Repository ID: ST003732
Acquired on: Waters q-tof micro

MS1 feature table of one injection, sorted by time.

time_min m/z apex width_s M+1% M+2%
4.83 607.556 1.6e3 3 - -
4.83 607.384 1.4e3 3 - -
4.83 680.476 4.3e3 3 44 -
4.83 761.650 3.8e3 3 - -
4.83 760.381 2.3e3 2 - -
4.83 760.272 2.1e3 2 - -
4.83 793.064 1.5e3 7 - -
4.83 738.546 1.0e4 2 43 -
4.83 759.637 2.9e3 3 - -
4.83 1162.356 1.4e3 4 - -
4.85 818.608 9.8e3 3 42 -
4.85 787.124 6.2e3 2 - -
4.85 772.525 4.2e3 3 - -
4.85 560.503 2.8e3 3 47 -
4.85 502.498 2.4e3 3 - -
4.85 787.870 1.7e3 3 - -
4.86 631.567 6.5e3 4 51 13
4.86 757.626 3.6e3 3 - -
4.86 753.558 3.6e3 2 - -
4.86 787.273 3.4e3 2 46 -
4.86 891.599 2.6e3 4 61 -
4.86 814.554 2.1e3 4 - -
4.86 1162.850 1.8e3 1 - -
4.86 850.645 1.4e3 2 - -
4.86 740.551 2.0e3 4 - -
4.86 787.429 1.6e3 5 59 -
4.86 747.589 1.5e3 2 - -
4.86 836.537 1.9e3 4 - -
4.86 787.524 1.7e3 3 - -
4.86 785.643 1.5e3 1 - -
4.86 806.587 1.5e3 2 - -
4.87 780.562 3.4e3 4 - -
4.87 1175.865 2.8e3 4 61 -
4.87 1188.371 2.5e3 4 111 -
4.87 892.587 2.0e3 1 - -
4.87 778.593 1.7e3 2 - -
4.87 793.080 1.6e3 1 - -
4.87 744.549 5.6e3 1 - -
4.87 778.571 3.4e3 4 - -
4.87 806.574 2.3e3 2 - -
4.87 821.619 9.0e3 2 - -
4.87 760.649 5.8e3 5 - -
4.87 1189.886 1.5e3 3 - -
4.88 824.552 6.5e3 3 - -
4.88 832.588 1.7e3 2 - -
4.88 781.554 1.4e3 2 - -
4.88 840.577 8.1e3 6 - -
4.88 876.573 3.2e3 3 - -
4.88 546.524 2.5e3 2 - -
4.88 1189.373 2.5e3 3 - -
4.88 760.504 2.0e3 4 - -
4.88 842.578 1.9e3 1 - -
4.88 547.528 1.5e3 1 - -
4.88 850.563 5.0e3 3 40 -
4.88 816.618 3.3e3 2 - -
4.88 848.619 3.1e3 3 47 -
4.88 1175.368 2.5e3 4 97 -
4.88 839.563 2.2e3 6 - -
4.88 701.532 1.9e3 3 - -
4.89 798.543 7.1e3 5 48 24
4.89 786.665 6.0e3 9 - -
4.89 754.570 5.2e3 2 32 -
4.89 825.563 4.6e3 4 52 -
4.89 730.550 3.8e3 5 - -
4.89 806.558 1.6e3 2 - -
4.89 364.261 1.4e3 5 - -
4.89 668.620 1.0e4 2 48 10
4.90 766.563 7.5e3 2 - -
4.90 888.649 7.2e3 3 56 20
4.90 841.581 3.9e3 6 60 22
4.90 846.636 3.8e3 2 39 -
4.90 798.633 3.3e3 3 - -
4.90 850.631 8.1e3 3 49 15
4.90 838.558 3.9e3 6 - -
4.90 836.545 2.1e3 2 - -
4.90 822.585 2.1e3 2 - -
4.90 818.636 1.6e3 2 - -
4.91 790.622 6.0e3 3 - -
4.91 825.554 3.0e3 2 - -
4.91 806.571 1.9e3 3 52 -
4.91 787.126 1.5e3 2 - -
4.91 844.654 2.7e3 4 36 -
4.91 626.517 1.6e3 3 - -
4.92 773.589 6.0e3 5 - -
4.92 751.589 2.4e3 2 - -
4.92 840.653 1.6e3 1 - -
4.92 817.554 4.9e3 3 - -
4.92 694.529 3.9e3 3 - -
4.93 551.505 4.6e3 3 - -
4.94 769.002 3.9e3 2 - -
4.94 109.740 1.5e3 1 - -
4.94 115.488 1.4e3 1 - -
4.94 806.510 4.0e3 3 - -
4.94 783.601 2.5e3 1 - -
4.94 816.629 2.2e3 2 - -
4.94 764.610 1.7e3 2 - -
4.94 788.033 1.4e3 2 - -
4.95 812.523 2.5e3 2 - -
4.95 552.514 1.9e3 1 - -
4.95 807.510 2.4e3 4 35 -
